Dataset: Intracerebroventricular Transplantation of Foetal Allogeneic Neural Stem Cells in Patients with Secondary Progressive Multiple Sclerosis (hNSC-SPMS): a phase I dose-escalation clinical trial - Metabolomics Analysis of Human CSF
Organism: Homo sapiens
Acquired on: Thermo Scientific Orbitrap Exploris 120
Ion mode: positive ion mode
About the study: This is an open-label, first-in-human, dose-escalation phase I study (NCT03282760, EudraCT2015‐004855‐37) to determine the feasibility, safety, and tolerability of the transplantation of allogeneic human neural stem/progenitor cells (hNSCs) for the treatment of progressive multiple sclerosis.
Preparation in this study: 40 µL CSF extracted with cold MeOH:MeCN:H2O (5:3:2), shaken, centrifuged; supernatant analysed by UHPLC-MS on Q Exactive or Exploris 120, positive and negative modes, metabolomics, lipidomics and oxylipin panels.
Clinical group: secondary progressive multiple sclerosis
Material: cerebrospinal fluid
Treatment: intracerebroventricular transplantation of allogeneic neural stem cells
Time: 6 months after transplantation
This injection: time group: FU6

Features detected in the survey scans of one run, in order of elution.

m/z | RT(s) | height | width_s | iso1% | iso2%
556.861 | 152 | 8.2e4 | 5 | - | -
692.835 | 152 | 6.9e4 | 4 | - | -
784.187 | 152 | 6.3e4 | 4 | 56 | -
105.043 | 152 | 6.3e4 | 4 | - | -
610.184 | 152 | 6.3e4 | 3 | - | -
703.868 | 152 | 5.2e4 | 4 | - | -
354.895 | 152 | 5.0e4 | 3 | - | -
568.893 | 152 | 4.8e4 | 3 | - | -
406.953 | 152 | 4.5e4 | 3 | - | -
974.813 | 152 | 4.4e4 | 2 | - | -
427.221 | 152 | 4.2e4 | 4 | - | -
542.928 | 152 | 4.2e4 | 4 | - | -
295.942 | 152 | 4.0e4 | 3 | - | -
804.845 | 152 | 3.9e4 | 1 | - | -
828.810 | 152 | 3.9e4 | 3 | - | -
551.356 | 153 | 7.5e4 | 2 | 42 | -
636.148 | 153 | 7.1e4 | 4 | 43 | -
284.910 | 153 | 4.2e4 | 3 | - | -
422.882 | 153 | 4.0e4 | 4 | - | -
546.400 | 153 | 3.8e4 | 2 | - | -
633.151 | 153 | 5.2e5 | 4 | 52 | -
621.078 | 153 | 9.8e4 | 2 | 54 | -
184.986 | 153 | 9.2e4 | 5 | - | -
600.377 | 153 | 4.7e4 | 2 | - | -
597.899 | 153 | 3.7e4 | 1 | - | -
561.111 | 153 | 5.3e5 | 2 | 42 | 28
857.186 | 153 | 3.6e5 | 3 | 78 | 57
285.242 | 153 | 3.0e5 | 1 | - | -
628.195 | 153 | 2.2e5 | 4 | 53 | 38
593.158 | 153 | 1.7e5 | 2 | 55 | 36
507.329 | 153 | 1.4e5 | 2 | 28 | -
651.125 | 153 | 1.0e5 | 1 | 47 | 43
912.197 | 153 | 7.5e4 | 2 | - | -
701.138 | 153 | 6.3e4 | 2 | - | -
303.253 | 153 | 4.0e5 | 1 | 18 | -
618.102 | 153 | 3.5e5 | 1 | 47 | -
623.057 | 153 | 3.3e5 | 1 | 44 | -
691.045 | 153 | 2.5e5 | 1 | 53 | 35
463.303 | 153 | 2.3e5 | 2 | 30 | -
852.231 | 153 | 1.4e5 | 3 | 64 | 51
